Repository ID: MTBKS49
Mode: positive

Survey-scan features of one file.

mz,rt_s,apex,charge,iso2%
381.244,849,4.1e1,-,-
571.479,850,5.4e1,-,-
648.408,850,4.8e1,-,-
317.213,850,9.8e1,-,-
583.423,850,6.6e1,-,-
111.520,850,4.5e1,-,-
606.111,850,4.3e1,-,-
651.419,850,4.3e1,-,-
581.405,851,1.1e2,1,-
339.284,851,9.5e1,-,-
607.116,851,8.0e1,-,-
573.397,851,7.8e1,-,-
355.286,851,7.2e1,-,-
673.424,851,5.7e1,-,-
435.291,851,5.4e1,-,-
606.121,851,4.8e1,-,-
316.204,851,4.1e1,-,-
631.405,851,1.3e2,-,-
632.411,851,9.2e1,-,-
672.433,851,8.2e1,1,-
635.433,851,7.8e1,-,-
245.228,851,6.7e1,-,-
399.256,851,5.5e1,-,-
756.483,851,4.5e1,-,-
343.228,851,4.1e1,-,-
707.481,852,4.4e1,-,-
291.199,852,4.3e1,-,-
508.187,852,7.8e1,-,-
650.419,852,7.3e1,1,-
801.487,852,7.1e1,-,-
598.408,852,6.7e1,-,-
647.402,852,5.8e1,-,-
613.393,852,4.7e1,-,-
299.201,852,4.3e1,-,-
745.486,852,4.1e1,-,-
755.462,853,8.9e1,-,-
585.225,853,5.9e1,-,-
582.415,853,5.4e1,-,-
181.125,853,5.1e1,-,-
634.425,853,2.1e2,-,-
710.483,853,7.3e1,-,-
879.526,853,7.2e1,-,-
723.453,854,5.1e1,-,-
597.487,854,1.7e2,-,-
777.437,854,5.1e1,-,-
495.331,854,4.4e1,-,-
450.273,855,2.0e2,1,-
509.186,855,6.2e1,-,-
756.466,855,4.4e1,-,-
687.301,855,4.2e1,-,-
573.490,855,6.5e1,-,-
736.503,856,4.7e1,-,-
140.992,856,5.8e1,-,-
477.227,856,4.8e1,-,-
381.245,856,4.2e1,-,-
710.490,857,5.8e1,-,-
920.538,857,4.8e1,-,-
855.527,857,4.4e1,-,-
585.214,857,6.1e1,1,-
573.500,857,4.9e1,-,-
801.490,859,4.9e1,-,-
264.237,859,4.5e1,-,-
643.446,859,4.4e1,-,-
184.988,859,5.5e1,-,-
689.287,859,5.0e1,-,-
433.273,860,5.7e1,-,-
732.572,860,5.1e1,-,-
607.301,860,4.6e1,-,-
391.292,860,4.2e1,-,-
778.545,861,1.8e2,-,-
670.274,861,5.8e1,-,-
689.300,861,5.8e1,-,-
736.485,861,4.4e1,-,-
800.507,862,6.9e1,-,-
640.291,862,6.5e1,-,-
229.145,862,5.5e1,-,-
598.495,863,8.1e1,-,-
790.346,863,4.2e1,-,-
573.485,863,7.0e1,-,-
169.028,863,5.1e1,-,-
779.546,864,1.0e2,-,-
755.464,864,7.5e1,-,-
652.268,864,5.5e1,-,-
636.256,864,4.5e1,-,-
712.465,864,4.1e1,-,-
732.578,864,5.0e1,-,-
719.280,864,4.8e1,-,-
919.527,865,7.5e1,-,-
607.110,865,6.5e1,-,-
243.884,865,5.3e1,-,-
703.292,865,5.1e1,-,-
879.514,865,4.9e1,-,-
672.430,865,5.7e1,-,-
658.295,865,5.6e1,-,-
752.496,865,5.3e1,-,-
601.421,865,5.1e1,-,-
617.422,866,9.5e1,-,-
177.057,866,6.4e1,-,-
243.887,866,4.6e1,-,-
573.493,866,5.6e1,-,-
726.509,866,4.4e1,-,-
671.289,867,1.8e2,1,-
777.440,867,6.3e1,-,-
703.279,867,6.4e1,-,-
879.527,867,5.6e1,-,-
726.519,867,4.3e1,-,-
652.259,868,5.3e1,-,-
689.295,868,4.6e1,-,-
669.275,868,5.2e1,-,-
605.117,869,1.1e2,-,-
855.524,869,5.5e1,-,-
723.449,869,4.8e1,-,-
756.461,869,4.7e1,-,-
593.284,869,7.1e1,1,-
269.177,869,6.5e1,-,-
736.494,870,6.0e1,-,-
752.512,870,4.4e1,-,-
229.141,870,5.3e1,-,-
244.954,871,6.6e1,-,-
687.291,871,6.0e1,-,-
229.145,871,5.7e1,-,-
509.188,871,4.7e1,-,-
533.343,871,4.1e1,-,-
636.265,872,1.4e2,-,-
659.275,872,1.3e2,-,-
799.464,872,8.2e1,-,-
673.297,873,6.0e1,-,-
607.121,873,5.4e1,-,-
639.283,873,1.8e2,-,-
607.303,873,4.5e1,-,-
660.267,874,5.9e1,-,-
593.273,874,5.6e1,-,-
391.286,874,4.7e1,-,-
669.269,874,4.1e1,-,-
602.432,874,1.0e2,-,-
784.483,874,7.3e1,1,-
381.245,874,6.3e1,-,-
705.448,874,5.3e1,-,-
756.484,874,4.8e1,-,-
367.267,874,4.2e1,-,-
801.468,874,4.2e1,-,-
584.428,875,1.1e2,-,-
367.261,875,4.9e1,-,-
703.294,875,4.7e1,-,-
583.419,875,1.7e2,-,-
659.265,875,1.1e2,1,-
656.434,875,1.1e2,1,-
634.425,875,1.1e2,1,-
631.400,875,9.8e1,-,-
790.357,875,9.6e1,1,-
598.493,875,8.4e1,-,-
632.406,875,6.8e1,-,-
736.504,875,6.7e1,-,-
582.404,875,5.8e1,-,-
565.406,875,5.1e1,-,-
675.293,875,4.9e1,-,-
737.489,875,4.5e1,-,-
581.401,876,7.9e1,-,-
257.266,876,5.6e1,-,-
707.468,876,5.6e1,-,-
598.400,876,4.1e1,-,-
383.263,876,5.4e1,-,-
609.293,876,5.1e1,-,-
557.410,876,5.1e1,-,-
606.124,876,4.7e1,-,-
726.505,877,6.3e1,-,-
691.292,877,5.3e1,-,-
801.484,877,4.1e1,-,-
649.423,877,6.9e1,1,-
451.285,877,6.4e1,-,-
640.282,877,6.3e1,-,-
433.274,877,5.6e1,-,-
956.446,877,4.7e1,-,-
571.474,878,8.6e1,-,-
755.458,878,7.9e1,-,-
731.470,878,6.4e1,-,-
557.403,878,5.4e1,-,-
723.455,878,5.0e1,-,-
880.529,878,4.3e1,-,-
619.432,878,8.0e1,-,-
673.293,878,4.6e1,-,-
710.497,879,1.2e2,-,-
644.284,879,6.1e1,-,-
582.411,879,5.6e1,-,-
705.442,879,4.9e1,-,-
650.412,879,4.7e1,-,-
742.297,879,4.7e1,-,-
563.268,879,8.4e1,-,-
607.115,879,6.5e1,-,-
609.420,879,6.0e1,-,-
639.415,879,5.6e1,1,-
508.187,879,4.7e1,-,-
328.252,880,6.1e1,-,-
655.406,880,4.5e1,-,-
606.119,880,4.2e1,-,-
675.283,880,6.7e1,-,-
585.434,880,4.2e1,-,-
627.287,881,1.9e2,1,-
643.286,881,1.6e2,-,-
310.242,881,1.4e2,-,-
